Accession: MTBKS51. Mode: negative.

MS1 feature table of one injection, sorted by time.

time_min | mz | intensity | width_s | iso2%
17.71 | 599.411 | 2.2e1 | 6 | -
17.72 | 799.591 | 4.7e1 | 11 | -
17.72 | 991.712 | 3.5e1 | 5 | -
17.72 | 721.479 | 2.8e1 | 4 | -
17.72 | 486.295 | 2.0e1 | 5 | -
17.72 | 160.841 | 5.1e1 | 10 | -
17.72 | 1073.799 | 2.5e1 | 4 | -
17.72 | 796.601 | 2.0e1 | 4 | -
17.72 | 630.452 | 1.9e1 | 7 | -
17.72 | 1001.754 | 1.7e1 | 6 | -
17.73 | 655.501 | 6.4e1 | 5 | -
17.73 | 614.425 | 6.3e1 | 6 | -
17.73 | 1120.829 | 4.1e1 | 9 | -
17.73 | 781.608 | 2.1e1 | 3 | -
17.73 | 150.887 | 2.0e1 | 9 | -
17.73 | 774.583 | 1.4e1 | 4 | -
17.74 | 117.924 | 4.5e1 | 12 | -
17.74 | 1091.797 | 3.3e1 | 6 | -
17.74 | 998.768 | 2.3e1 | 4 | -
17.74 | 829.611 | 1.8e1 | 5 | -
17.74 | 125.929 | 1.8e1 | 8 | -
17.75 | 118.897 | 3.8e1 | 4 | -
17.75 | 1147.827 | 3.0e1 | 12 | -
17.75 | 657.498 | 2.1e1 | 5 | -
17.75 | 1233.768 | 2.0e1 | 4 | -
17.76 | 889.687 | 7.4e1 | 8 | -
17.76 | 627.437 | 3.1e1 | 4 | -
17.76 | 874.676 | 3.0e1 | 3 | -
17.76 | 927.656 | 2.3e1 | 3 | -
17.76 | 897.653 | 1.9e1 | 4 | -
17.77 | 923.701 | 6.3e1 | 7 | -
17.77 | 573.437 | 5.2e1 | 4 | -
17.77 | 1108.831 | 4.2e1 | 7 | -
17.77 | 1118.821 | 3.0e1 | 4 | -
17.77 | 944.706 | 2.8e1 | 7 | -
17.77 | 731.499 | 2.2e1 | 4 | -
17.77 | 735.594 | 1.4e1 | 4 | -
17.77 | 144.923 | 3.7e1 | 8 | -
17.77 | 1140.798 | 2.9e1 | 6 | -
17.78 | 1077.796 | 6.1e1 | 9 | -
17.78 | 1136.826 | 5.4e1 | 2 | -
17.78 | 1045.755 | 2.6e1 | 7 | -
17.79 | 789.556 | 2.4e1 | 3 | -
17.80 | 113.924 | 3.3e1 | 3 | -
17.86 | 196.813 | 6.2e1 | 3 | -
17.87 | 163.846 | 5.5e1 | 8 | -
17.87 | 350.692 | 2.2e1 | 2 | -
17.87 | 362.697 | 1.8e1 | 2 | -
17.88 | 271.739 | 5.3e1 | 3 | -
17.89 | 206.824 | 4.6e1 | 4 | -
17.89 | 246.772 | 2.2e1 | 3 | -
17.90 | 277.766 | 6.6e1 | 4 | -
17.90 | 117.926 | 2.6e1 | 4 | -
17.91 | 279.765 | 5.3e1 | 4 | -
17.91 | 129.869 | 3.8e1 | 5 | -
17.91 | 235.778 | 2.5e1 | 4 | -
17.91 | 233.777 | 2.4e1 | 5 | -
17.92 | 112.985 | 3.3e1 | 2 | -
17.92 | 628.582 | 2.3e1 | 4 | -
17.92 | 130.876 | 2.1e1 | 6 | -
17.93 | 253.834 | 5.7e1 | 8 | -
17.93 | 289.790 | 3.7e1 | 5 | -
17.93 | 552.652 | 2.2e1 | 6 | -
17.94 | 287.797 | 4.9e1 | 5 | -
17.94 | 252.833 | 3.5e1 | 4 | -
17.94 | 178.863 | 3.1e1 | 7 | -
17.94 | 170.872 | 4.0e1 | 4 | -
17.94 | 406.741 | 3.1e1 | 5 | -
17.94 | 572.701 | 2.4e1 | 3 | -
17.94 | 140.866 | 2.1e1 | 3 | -
17.94 | 556.669 | 2.0e1 | 5 | -
17.94 | 449.707 | 1.7e1 | 5 | -
17.94 | 806.515 | 1.5e1 | 7 | -
17.95 | 297.824 | 6.5e1 | 8 | -
17.95 | 136.872 | 6.3e1 | 6 | -
17.95 | 531.684 | 4.3e1 | 3 | -
17.95 | 135.903 | 4.1e1 | 5 | -
17.95 | 732.548 | 1.8e1 | 4 | -
17.95 | 813.488 | 1.4e1 | 4 | -
17.96 | 134.874 | 6.0e1 | 5 | -
17.96 | 560.679 | 4.4e1 | 7 | -
17.96 | 410.762 | 1.9e1 | 6 | -
17.96 | 104.913 | 1.7e1 | 3 | -
17.96 | 354.763 | 1.6e1 | 5 | -
17.97 | 137.006 | 4.5e1 | 8 | -
17.97 | 671.629 | 3.3e1 | 12 | -
17.98 | 138.906 | 3.1e1 | 7 | -
17.99 | 533.679 | 3.4e1 | 5 | -
17.99 | 526.689 | 2.2e1 | 5 | -
17.99 | 798.544 | 1.8e1 | 3 | -
17.99 | 145.930 | 3.9e1 | 18 | -
17.99 | 408.783 | 2.6e1 | 3 | -
17.99 | 170.875 | 2.4e1 | 5 | -
17.99 | 757.565 | 2.0e1 | 5 | -
17.99 | 254.820 | 1.8e1 | 5 | -
18.00 | 469.774 | 3.9e1 | 6 | -
18.00 | 537.708 | 3.3e1 | 8 | -
18.00 | 182.895 | 2.5e1 | 7 | -
18.00 | 714.617 | 1.9e1 | 8 | -
18.00 | 667.612 | 1.8e1 | 5 | -
18.00 | 755.557 | 1.7e1 | 3 | -
18.01 | 136.908 | 6.9e1 | 12 | -
18.01 | 364.791 | 3.4e1 | 7 | -
18.01 | 539.694 | 3.0e1 | 7 | -
18.01 | 135.901 | 2.6e1 | 6 | -
18.01 | 492.716 | 2.2e1 | 4 | -
18.01 | 117.936 | 1.4e1 | 9 | -
18.02 | 262.857 | 7.2e1 | 7 | -
18.02 | 453.781 | 4.2e1 | 3 | -
18.02 | 335.789 | 2.5e1 | 6 | -
18.02 | 101.938 | 1.9e1 | 8 | -
18.02 | 697.635 | 1.5e1 | 5 | -
18.02 | 753.550 | 1.5e1 | 5 | -
18.02 | 467.791 | 1.3e1 | 5 | -
18.02 | 597.650 | 9.7e0 | 5 | -
18.02 | 773.572 | 9.2e0 | 6 | -
18.03 | 324.766 | 2.8e1 | 3 | -
18.03 | 658.623 | 2.8e1 | 8 | -
18.03 | 362.774 | 2.6e1 | 5 | -
18.03 | 687.646 | 2.4e1 | 7 | -
18.03 | 788.555 | 2.3e1 | 3 | -
18.03 | 529.678 | 2.1e1 | 5 | -
18.03 | 117.932 | 2.1e1 | 4 | -
18.03 | 130.885 | 1.7e1 | 5 | -
18.03 | 584.680 | 1.5e1 | 4 | -
18.03 | 445.739 | 1.3e1 | 4 | -
18.03 | 708.621 | 1.2e1 | 6 | -
18.04 | 570.702 | 6.1e1 | 10 | -
18.04 | 352.853 | 4.4e1 | 10 | -
18.04 | 174.877 | 4.2e1 | 13 | -
18.04 | 683.643 | 2.3e1 | 5 | -
18.04 | 278.850 | 2.1e1 | 3 | -
18.04 | 180.855 | 2.0e1 | 4 | -
18.04 | 718.599 | 1.5e1 | 7 | -
18.04 | 627.628 | 1.1e1 | 5 | -
18.05 | 255.834 | 2.1e1 | 6 | -
18.05 | 346.796 | 1.5e1 | 6 | -
18.05 | 395.758 | 1.2e1 | 4 | -
18.05 | 421.778 | 1.7e1 | 6 | -
18.05 | 508.728 | 1.3e1 | 5 | -
18.05 | 245.801 | 1.1e1 | 7 | -
18.05 | 174.831 | 8.8e0 | 4 | -
18.06 | 626.641 | 2.2e1 | 3 | -
18.06 | 136.868 | 2.0e1 | 3 | -
18.06 | 129.881 | 1.7e1 | 7 | -
18.07 | 173.870 | 7.4e1 | 20 | -
18.07 | 352.847 | 4.4e1 | 13 | -
18.07 | 541.710 | 3.7e1 | 6 | -
18.07 | 493.712 | 1.6e1 | 6 | -
18.07 | 406.738 | 1.5e1 | 3 | -
18.07 | 287.802 | 1.3e1 | 5 | -
18.08 | 571.702 | 2.2e1 | 7 | -
18.08 | 164.850 | 1.1e1 | 3 | -
18.09 | 134.872 | 2.4e1 | 3 | -
18.09 | 572.699 | 1.9e1 | 7 | -
18.09 | 171.877 | 1.2e1 | 6 | -
18.10 | 492.731 | 1.7e1 | 4 | -
18.10 | 190.876 | 1.5e1 | 8 | -
18.10 | 299.818 | 1.2e1 | 6 | -
18.10 | 130.890 | 1.1e1 | 5 | -
18.10 | 105.936 | 1.0e1 | 5 | -
18.11 | 262.860 | 4.8e1 | 3 | -
18.11 | 566.693 | 1.9e1 | 4 | -
18.11 | 264.860 | 1.3e1 | 4 | -
18.12 | 334.794 | 3.4e1 | 5 | -
18.12 | 677.601 | 1.5e1 | 2 | -
18.12 | 162.933 | 1.5e1 | 7 | -
18.12 | 188.933 | 9.9e0 | 4 | -
18.12 | 146.879 | 8.2e0 | 7 | -
18.12 | 209.835 | 7.1e0 | 5 | -
18.13 | 538.719 | 1.3e1 | 5 | -
18.13 | 534.708 | 1.0e1 | 6 | -
18.13 | 738.572 | 7.1e0 | 4 | -
18.15 | 146.938 | 6.0e1 | 6 | -
18.15 | 482.787 | 7.0e0 | 6 | -
18.16 | 190.929 | 6.2e1 | 6 | -
18.16 | 467.756 | 1.3e1 | 5 | -
18.16 | 132.865 | 1.0e1 | 6 | -
18.17 | 335.787 | 1.6e1 | 5 | -
18.17 | 395.780 | 9.1e0 | 6 | -
18.18 | 262.852 | 4.6e1 | 10 | -
18.18 | 570.705 | 3.4e1 | 8 | -
18.18 | 183.015 | 2.1e1 | 13 | -
18.18 | 219.873 | 1.6e1 | 4 | -
18.18 | 656.673 | 1.1e1 | 3 | -
18.19 | 379.790 | 1.3e1 | 4 | -
18.19 | 295.831 | 7.1e0 | 5 | -
18.19 | 574.698 | 7.1e0 | 6 | -
18.19 | 786.584 | 6.1e0 | 3 | -
18.20 | 183.011 | 2.2e1 | 8 | -
18.20 | 572.674 | 1.6e1 | 2 | -
18.20 | 531.713 | 1.3e1 | 3 | -
18.20 | 101.937 | 1.0e1 | 5 | -
18.20 | 115.919 | 9.4e0 | 3 | -
18.21 | 134.983 | 1.2e1 | 6 | -
18.21 | 100.933 | 1.1e1 | 5 | -
18.21 | 217.859 | 4.4e1 | 5 | -
18.22 | 152.897 | 2.7e1 | 16 | -
18.22 | 145.871 | 8.1e0 | 5 | -
18.23 | 364.798 | 1.7e1 | 4 | -
